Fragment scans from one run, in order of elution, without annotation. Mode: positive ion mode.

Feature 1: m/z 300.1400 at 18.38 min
strong (>30%): 282.2522 283.1702
medium (5-30%): 150.1351 159.0577 182.1015 215.0313 239.9563 240.9781 258.0054 265.2925
weak (<5%): 85.0522 90.1055 129.9615 156.0391 178.1400 198.9941 237.0904 259.1710

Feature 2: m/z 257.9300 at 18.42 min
strong (>30%): 240.2047 241.1202
medium (5-30%): 152.9131 164.1041 173.0824 184.1319 187.2089 193.0549 195.0859 198.1209 198.9899 211.1617 223.0214 235.1570 239.2554
weak (<5%): 125.0672 142.0109 242.7655

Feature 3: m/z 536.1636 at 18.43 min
strong (>30%): 149.0447 281.0508 299.0612 415.0363
medium (5-30%): 147.0655 221.0841 223.0635 326.9654 341.0172 344.9759 359.0283
weak (<5%): 167.0553 225.0425 239.0949 355.0697 503.1075

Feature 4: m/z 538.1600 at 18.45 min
strong (>30%): 149.0447 281.0508 282.0512 283.0480 299.0611 301.0587 417.0341
medium (5-30%): 147.0654 151.0414 221.0841 223.0661 300.0615 328.9629 343.0148 346.9736 361.0256 415.0349 416.0369

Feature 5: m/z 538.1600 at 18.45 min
strong (>30%): 505.0275 520.9824
medium (5-30%): 280.9856 282.9594
weak (<5%): 281.9901 300.9837 504.1453

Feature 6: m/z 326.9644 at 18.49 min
strong (>30%): 133.0677 251.0519 253.0819 308.3531 309.3136
medium (5-30%): 122.9931 165.0237 167.1180 179.1503 181.1675 197.0304 221.1795 227.0440 235.1176 239.2231 267.2576 285.0602 291.2980

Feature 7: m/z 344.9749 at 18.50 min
strong (>30%): 262.9439 271.0311 284.3510 327.1725
medium (5-30%): 122.9945 163.0417 197.1640 203.1209 213.0726 217.1562 227.0748 243.2836 255.1088 285.1512 289.1421 301.2658 304.0410 312.9001

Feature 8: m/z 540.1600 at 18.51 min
strong (>30%): 149.0446 151.0413 281.0505 283.0479 284.0483 285.0451 301.0583 303.0559 419.0316
medium (5-30%): 147.0652 282.0512 299.0605 300.0615 302.0592 343.0150 346.9732 417.0330 418.0338

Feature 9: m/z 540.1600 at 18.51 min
strong (>30%): 507.0449 523.0151
medium (5-30%): 283.0078 285.0303
weak (<5%): 282.0308 284.0377 301.0041 506.1113

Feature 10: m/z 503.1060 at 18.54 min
strong (>30%): 147.0655 149.0447 281.0508 299.0613 326.9653 344.9760 415.0363
medium (5-30%): 167.0554 221.0842 239.0949 341.0172 359.0284
weak (<5%): 324.9877 399.0034

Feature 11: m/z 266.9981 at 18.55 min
strong (>30%): 122.0599 145.1042
medium (5-30%): 109.0640 123.0804 125.9510 129.0728 144.0997 164.0308 169.0863 198.2493 206.1149 209.0785 224.9795

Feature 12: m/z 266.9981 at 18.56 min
strong (>30%): 169.0506 249.1393
medium (5-30%): 109.1182 123.1205 145.0628 150.9820 176.1236 179.1139 203.2132 207.1328 208.1309 209.1223 211.1395 230.9000
weak (<5%): 122.1035 183.0766 193.1255 220.2417

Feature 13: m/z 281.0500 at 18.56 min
strong (>30%): 206.0254 207.0041 263.1341 281.0491
medium (5-30%): 105.0191 123.0487 125.0219 150.0367 179.1515 205.0292 221.1317 223.1559 235.1823 245.3075 249.1371 262.2437 264.1740 266.9602

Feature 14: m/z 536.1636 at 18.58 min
strong (>30%): 149.0447 281.0508 299.0612 415.0364
medium (5-30%): 147.0654 167.0553 221.0842 223.0635 326.9653 341.0173 344.9760 359.0283
weak (<5%): 225.0426 239.0951 355.0690 503.1066

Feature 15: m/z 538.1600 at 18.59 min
strong (>30%): 149.0446 281.0506 282.0513 283.0479 299.0608 301.0585 417.0338
medium (5-30%): 147.0656 151.0415 221.0842 223.0657 300.0615 328.9625 343.0140 346.9736 361.0259 415.0372 416.0378

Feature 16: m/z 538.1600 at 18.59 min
strong (>30%): 505.0219 521.0071
medium (5-30%): 280.9779 282.9568
weak (<5%): 282.0087 298.9191 300.9848 504.0042

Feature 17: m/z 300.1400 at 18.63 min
strong (>30%): 240.1674 265.0955 282.1211 283.1856
medium (5-30%): 110.0521 126.0823 137.1229 137.9904 166.0940 168.0123 169.9896 181.8297 194.1832 206.9759 226.2586 241.0276 245.0443 258.2097

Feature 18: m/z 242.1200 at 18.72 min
strong (>30%): 182.1083 183.0502 224.1004 225.1051
medium (5-30%): 102.1240 126.0939 133.9422 149.1835 156.1420 167.9176 169.1495 170.9918 184.0847 184.9510 189.1681 200.0967 206.1396 207.1389

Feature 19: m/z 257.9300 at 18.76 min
strong (>30%): 240.2177 241.1546
medium (5-30%): 131.0566 142.1169 147.1396 149.0765 186.1400 199.1374 213.1405 215.0129 221.2657 225.1990 226.1422 227.1218 229.2578 230.0141 239.1355 241.9748

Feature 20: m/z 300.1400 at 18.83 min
strong (>30%): 282.3461 283.3319
medium (5-30%): 86.0783 140.1067 200.0424 208.0973 212.2274 227.0183 240.0915 241.0804 258.2664 270.2755
weak (<5%): 126.0778 158.1122 159.1009 203.1700 239.1987 272.2853

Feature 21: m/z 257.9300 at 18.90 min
strong (>30%): 241.1074
medium (5-30%): 81.0034 184.9566 198.1515 212.2138 213.0587 215.0017 216.1147 223.0869 229.2010 240.2004
weak (<5%): 99.0445 123.0447 174.1119 181.1840 199.1928 200.0818 217.0108

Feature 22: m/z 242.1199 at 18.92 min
strong (>30%): 182.1207 199.9616 224.2472
medium (5-30%): 86.0433 107.0235 109.0878 111.1053 114.1401 123.1193 125.0740 130.1462 133.0902 142.0571 164.8432 168.9473 183.1810 183.8727 198.0924

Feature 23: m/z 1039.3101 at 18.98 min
strong (>30%): 903.9471 954.5683 979.0906 995.3548 1001.2242 1021.0162 1021.9650 1022.8391
medium (5-30%): 483.5087 625.3299 705.4850 766.5234 789.4980 907.5977 935.6909 980.9308 1028.1566 1029.9148

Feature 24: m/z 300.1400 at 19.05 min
strong (>30%): 240.0245 282.2479 283.1536
medium (5-30%): 114.0890 164.8592 171.1688 192.9719 196.1165 200.1201 211.8601 218.2619 221.1759 237.0904 243.0915 268.2948
weak (<5%): 141.9915 169.0146 180.7808

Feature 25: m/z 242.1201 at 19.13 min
strong (>30%): 182.0267 200.2093 224.1914 225.2382
medium (5-30%): 81.0318 109.0511 111.9494 121.0177 138.0922 149.0692 154.1284 164.1919 171.1125 171.9596 179.0336 194.0456 206.1876 212.2188

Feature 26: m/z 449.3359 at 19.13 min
strong (>30%): 95.0849 123.1161 133.9366 176.2168 328.8315 329.2364 337.2328 361.3149 383.9322 389.1889 431.3286 431.3503 432.1560

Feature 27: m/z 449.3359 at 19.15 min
strong (>30%): 389.2495 431.2547
medium (5-30%): 122.9966 318.9301 337.2455 347.2463 361.2520 365.0736 387.1905 391.2507 405.2461 407.3941 413.4009 432.2039 440.2363
weak (<5%): 179.1175 193.1154 403.3463

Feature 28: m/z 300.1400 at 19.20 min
strong (>30%): 240.2144 282.1605 283.2473
medium (5-30%): 82.1116 133.1598 167.1674 167.8993 169.0955 184.1907 197.1124 207.0172 215.0686 225.1721 258.1309 264.1475 280.9329
weak (<5%): 241.0702 245.0620

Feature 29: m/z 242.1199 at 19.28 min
strong (>30%): 181.9269 200.0909 224.1823 225.0409
medium (5-30%): 122.0994 160.0236 163.1362 165.1462 167.1238 183.1331 188.1910 196.0388 197.2110 198.0497 206.2260 209.1604 212.8853 227.1521

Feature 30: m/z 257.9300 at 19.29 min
strong (>30%): 239.2647 240.1143 241.1821
medium (5-30%): 131.0084 136.9753 143.0796 163.0507 173.0766 197.2435 198.0787 199.1596 212.2244 213.1390 215.0946 216.0860 222.0540 223.1045 230.2060

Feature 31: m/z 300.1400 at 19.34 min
strong (>30%): 240.1465 282.2108 283.1682
medium (5-30%): 137.1142 164.9596 168.0840 195.0853 199.0226 217.0136 222.7467 224.9138 229.1751 241.1451 241.9752 254.1706 265.2819 271.2885 273.0831

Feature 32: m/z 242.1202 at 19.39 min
strong (>30%): 182.1209 199.8026 224.2715 225.1638
medium (5-30%): 98.0707 127.0411 128.1624 146.0216 156.0349 168.0974 169.2001 175.1767 178.0901 196.1855 197.1993 204.0294 206.2517 214.1810

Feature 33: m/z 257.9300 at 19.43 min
strong (>30%): 213.2054 240.1052 241.1161
medium (5-30%): 81.0276 152.9084 158.0594 163.0810 183.1435 197.1729 211.1789 212.1304 214.0930 215.1659 216.1100 223.0956 229.2643 230.1446 239.2021

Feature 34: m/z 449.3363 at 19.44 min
strong (>30%): 95.0853 109.1008 113.1494 123.0802 123.1163 152.0025 187.8934 318.8393 328.8343 346.7905 361.3106 385.9615 391.1086 421.9659 431.3255 432.1401

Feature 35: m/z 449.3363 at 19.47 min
strong (>30%): 431.4042
medium (5-30%): 123.0259 140.8430 279.0526 291.0472 349.1938 361.2782 364.0858 375.2909 389.2038 391.2938 403.1181 407.1743 413.3122 430.7773 432.2444 433.0666 440.2759

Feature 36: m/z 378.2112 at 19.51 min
strong (>30%): 318.3491 360.2844
medium (5-30%): 101.0434 109.0342 113.0583 115.0700 124.9995 246.1438 250.8111 264.1584 293.0384 306.0200 320.1261 335.1744 336.7243 346.1655 355.1569 361.0516

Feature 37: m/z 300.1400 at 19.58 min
strong (>30%): 282.1786 283.1688
medium (5-30%): 133.1647 171.1887 181.0437 185.1756 215.0112 241.0668 255.2093 256.9608 258.1831 265.1781 266.2992 277.0361
weak (<5%): 137.0598 161.1842 199.1917 204.1869

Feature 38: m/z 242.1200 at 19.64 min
strong (>30%): 182.0259 199.9982 224.2546 225.1660
medium (5-30%): 107.0985 112.1284 123.0874 130.0562 142.1273 156.1644 169.1673 180.8996 182.9170 184.2227 184.9218 186.1114 206.1887 225.8265

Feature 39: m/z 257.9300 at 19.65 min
strong (>30%): 240.2799 241.1180
medium (5-30%): 128.8662 137.0178 138.0542 158.0473 165.1243 181.2084 184.1798 186.0913 197.1966 215.0009 216.2672 223.1862 226.2507 229.2109 230.2806 239.0555

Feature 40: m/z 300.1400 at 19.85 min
strong (>30%): 282.3544 283.2304
medium (5-30%): 152.0390 159.0149 164.2094 165.0363 168.0266 169.0106 177.0973 201.0782 227.1722 230.8643 240.1424 241.0736 253.1602 265.1920 270.2033 272.2750

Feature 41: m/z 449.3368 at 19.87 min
strong (>30%): 95.0854 109.1007 123.0405 123.1163 151.1487 191.0058 247.8549 261.7235 328.8322 334.8369 337.2370 371.1930 379.3702 407.3815 415.0090 415.0871 431.3512 439.2824

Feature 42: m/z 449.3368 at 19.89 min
strong (>30%): 389.2231 431.2716
medium (5-30%): 151.1100 265.1998 309.3832 361.2891 391.3062 403.3080 407.2471 413.2282 432.2609 440.3675
weak (<5%): 123.0097 291.1419 305.0881 325.2688 348.7589 439.2586

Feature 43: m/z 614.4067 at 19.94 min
strong (>30%): 415.2614 596.3716 597.3615
medium (5-30%): 529.0261 551.1683 579.3746 585.3506 595.5912

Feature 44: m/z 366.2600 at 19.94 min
strong (>30%): 95.0858 118.0263 123.1171 234.0965 255.2544 306.8383 324.8505 335.7700 348.2163

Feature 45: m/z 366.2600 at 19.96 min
strong (>30%): 306.2061 348.2377 349.3667
medium (5-30%): 123.0459 144.0423 216.0941 234.2046 252.1654 264.3339 279.1777 280.9257 282.0395 291.1781 307.1841 308.2977 330.2569 331.3607 336.6609

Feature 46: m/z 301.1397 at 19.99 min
strong (>30%): 240.1897 301.1364
medium (5-30%): 241.1774 283.0710 284.1123
weak (<5%): 137.1364 155.1282 171.1472 215.1615 216.9319 218.9189 223.1457 227.1971 237.2038 242.0876 245.0467 258.9332 269.2533

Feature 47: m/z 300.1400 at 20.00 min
strong (>30%): 282.1796 283.1568
medium (5-30%): 69.0694 127.0676 153.0184 158.8819 166.1666 167.1192 167.9863 186.1595 254.0997
weak (<5%): 95.0818 127.9708 199.0243 249.0935 257.8408 258.9382

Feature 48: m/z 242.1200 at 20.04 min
strong (>30%): 182.0992 196.0649 200.0214 224.0937
medium (5-30%): 81.0467 105.0235 114.0571 123.0366 137.0440 140.0904 164.1671 166.0864 181.0074 182.9325 184.0580 185.1260 212.2252 225.0807

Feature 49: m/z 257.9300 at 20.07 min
strong (>30%): 240.2467 241.1511
medium (5-30%): 161.0061 164.0527 172.9953 198.1538 198.9646 212.2720 216.9854 223.1163 229.2421 230.2281
weak (<5%): 96.9382 123.0355 163.1380 211.2300 215.1760 225.1606

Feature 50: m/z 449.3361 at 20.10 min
strong (>30%): 97.1008 109.1006 123.1168 328.8318 332.1773 357.1463 389.1738 393.0797 431.3211 437.8248
medium (5-30%): 139.0766 219.1929 370.1832

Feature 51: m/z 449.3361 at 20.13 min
strong (>30%): 431.3375 432.2476
medium (5-30%): 335.3851 337.3603 361.3981 364.1612 387.2600 389.3232 391.4052 403.3365 405.1873 406.1453 413.2812
weak (<5%): 123.1400 141.0530 207.1877 327.2435 347.2281

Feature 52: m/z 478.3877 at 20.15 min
strong (>30%): 460.4297 461.3791
medium (5-30%): 343.1500 347.3330 349.2226 356.9553 391.4191 393.1010 404.2141 405.1063 417.6618 418.3154 419.2148 420.2813 421.2636 443.0825 459.7941 469.8256

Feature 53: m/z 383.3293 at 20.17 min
strong (>30%): 323.0832 365.2199
medium (5-30%): 122.9881 157.0583 163.1592 175.1924 239.1877 247.1922 253.2245 267.2008 301.1773 309.2191 324.3210 327.1275 337.2798 347.3028 355.2094 366.2743

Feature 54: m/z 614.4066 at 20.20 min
strong (>30%): 357.0245 358.0112 359.0357
medium (5-30%): 283.0015 354.9930 356.0346 415.2129 581.1776 596.5936 597.3577
weak (<5%): 221.1645 223.0202 360.1035 373.1878 375.1602 529.1284 579.3289 595.6279

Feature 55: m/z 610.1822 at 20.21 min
strong (>30%): 221.0841 355.0693
medium (5-30%): 149.0447 239.0948 266.9986 281.0509 285.0093 299.0613 400.9838 415.0363
weak (<5%): 147.0654 225.0425 326.9650 344.9762 418.9945 489.0550

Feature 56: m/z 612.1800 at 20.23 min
strong (>30%): 221.0841 355.0695 356.0699 357.0671
medium (5-30%): 149.0447 222.0843 223.0805 239.0945 266.9985 281.0510 283.0480 285.0093 286.0095 287.0064 299.0612 301.0592 402.9816 417.0338

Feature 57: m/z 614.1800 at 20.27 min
strong (>30%): 357.0667 358.0674 359.0648
medium (5-30%): 149.0447 151.0412 221.0840 222.0847 223.0806 268.9955 281.0507 283.0480 287.0063 301.0586 355.0697 356.0700 402.9822 404.9792 419.0317

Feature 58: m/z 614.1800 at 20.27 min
strong (>30%): 356.9847 357.9654 358.9786
medium (5-30%): 223.0854 354.9901 356.0150 581.0405 597.1959
weak (<5%): 221.0844 280.9288 282.0101 282.9537 284.0746 373.0153 374.0041 375.0033 415.1964 580.4211

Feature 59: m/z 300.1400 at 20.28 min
strong (>30%): 168.1482 239.1190 241.1559 245.0886 254.2141 259.1327 282.1013 283.2013
medium (5-30%): 109.0332 115.1320 119.9997 137.0576 138.9525 182.0129 185.1483 208.1802 223.0203 263.9751

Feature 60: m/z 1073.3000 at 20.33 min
strong (>30%): 341.0187 342.0031 354.9211 355.9638 429.1518 430.0672 987.8618 1037.3365 1038.2200 1054.9773
medium (5-30%): 445.0556 503.0869 504.1624 771.7879 958.9521 988.5414 1051.7330 1055.7811

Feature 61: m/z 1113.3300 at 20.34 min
strong (>30%): 517.4659 1026.0652 1028.4017 1044.8270 1053.3263 1082.5076 1094.8126 1095.6992 1096.4513
medium (5-30%): 491.3954 549.4266 787.3868 796.4312 891.5695 977.4517 983.7399 1027.4034 1051.2122

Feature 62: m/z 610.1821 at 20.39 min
strong (>30%): 221.0840 355.0692
medium (5-30%): 149.0446 239.0946 266.9986 281.0507 285.0092 299.0609 400.9836 415.0363
weak (<5%): 147.0654 225.0428 326.9647 344.9763 418.9940 489.0540

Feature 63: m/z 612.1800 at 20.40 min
strong (>30%): 221.0839 355.0690 356.0701 357.0666
medium (5-30%): 149.0448 222.0842 223.0800 239.0945 266.9978 268.9947 281.0503 283.0477 285.0093 287.0060 299.0605 301.0584 402.9817 417.0335

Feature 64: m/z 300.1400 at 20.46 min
strong (>30%): 241.1732 282.1568 283.1584
medium (5-30%): 97.9327 114.0736 137.0410 165.0421 167.9200 181.0453 225.1111 226.0490 236.1401 239.9289 245.0349 258.1386 264.1122 266.1416
weak (<5%): 212.2689

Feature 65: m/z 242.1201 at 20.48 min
strong (>30%): 182.0435 224.1658 225.0895
medium (5-30%): 84.9164 142.0671 166.0161 168.0969 169.0423 182.9482 184.0716 196.0808 199.8644 213.0104 214.8795
weak (<5%): 106.0585 114.0911 169.9932 179.8959

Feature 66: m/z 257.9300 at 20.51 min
strong (>30%): 239.1716 240.1130 241.1812
medium (5-30%): 129.0423 137.0549 153.0906 163.0765 164.1578 172.1629 175.1047 197.1068 200.1062 201.0764 212.1364 213.2061 214.9239 216.1490 223.0297

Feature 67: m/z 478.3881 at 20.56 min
strong (>30%): 460.2754 461.3601
medium (5-30%): 297.2527 343.2257 347.2172 349.2435 357.1958 391.3007 392.8462 393.9413 404.3675 405.3611 418.2931 419.1960 420.1942 421.2202 422.2543 442.4234

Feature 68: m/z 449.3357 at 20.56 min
strong (>30%): 97.9171 109.1008 123.1163 137.1336 165.1698 172.0125 191.0670 191.8152 273.7503 290.0592 314.9867 328.8336 337.2324 349.8068 407.0557 441.4518

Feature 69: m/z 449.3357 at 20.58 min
strong (>30%): 431.2109
medium (5-30%): 123.0396 333.2556 335.2523 349.2721 361.2673 362.2590 363.8488 364.9941 371.1581 375.2533 389.2701 391.2425 403.3056 407.2781 413.4859 432.1205 440.5363

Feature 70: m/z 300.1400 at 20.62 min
strong (>30%): 124.0073 241.0716 282.3021 283.1641
medium (5-30%): 88.0850 97.0753 141.0238 158.9046 169.0880 191.0584 195.0258 197.0197 205.1672 223.0952 225.0284 256.0927 264.2731 272.2286

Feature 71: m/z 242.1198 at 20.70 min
strong (>30%): 182.2130 224.1547 225.2160
medium (5-30%): 81.0104 122.9921 124.0765 128.1388 140.1098 141.9835 159.0798 167.0761 169.1073 183.1579 184.1381 196.0868 198.2117 199.9746 211.2130

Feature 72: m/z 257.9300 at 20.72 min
strong (>30%): 199.1022 214.9681 239.2000 240.2302 241.1733
medium (5-30%): 83.0972 113.0784 131.0110 143.1872 149.9058 164.1131 174.9405 183.1169 213.1960 220.1838 223.0005 225.0896 229.2212

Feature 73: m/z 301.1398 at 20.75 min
strong (>30%): 240.1471
medium (5-30%): 122.9553 124.9744 131.0874 159.0974 161.9243 171.1226 179.0550 199.0758 216.1693 227.0920 242.2100 245.0713 259.3230 265.1290 273.1453 283.1184 284.1934

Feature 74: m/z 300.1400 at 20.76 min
strong (>30%): 282.2255 283.1790
medium (5-30%): 84.0912 106.9790 112.9604 132.0413 140.9518 175.9153 226.1566 228.2820 240.0591 241.1443 242.1389 254.1308 258.0461 259.0265 270.0101 272.1402

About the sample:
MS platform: LTQ Velos ETD
Run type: blank
Method: lipidomics LC-MS/MS positive mode
Dataset: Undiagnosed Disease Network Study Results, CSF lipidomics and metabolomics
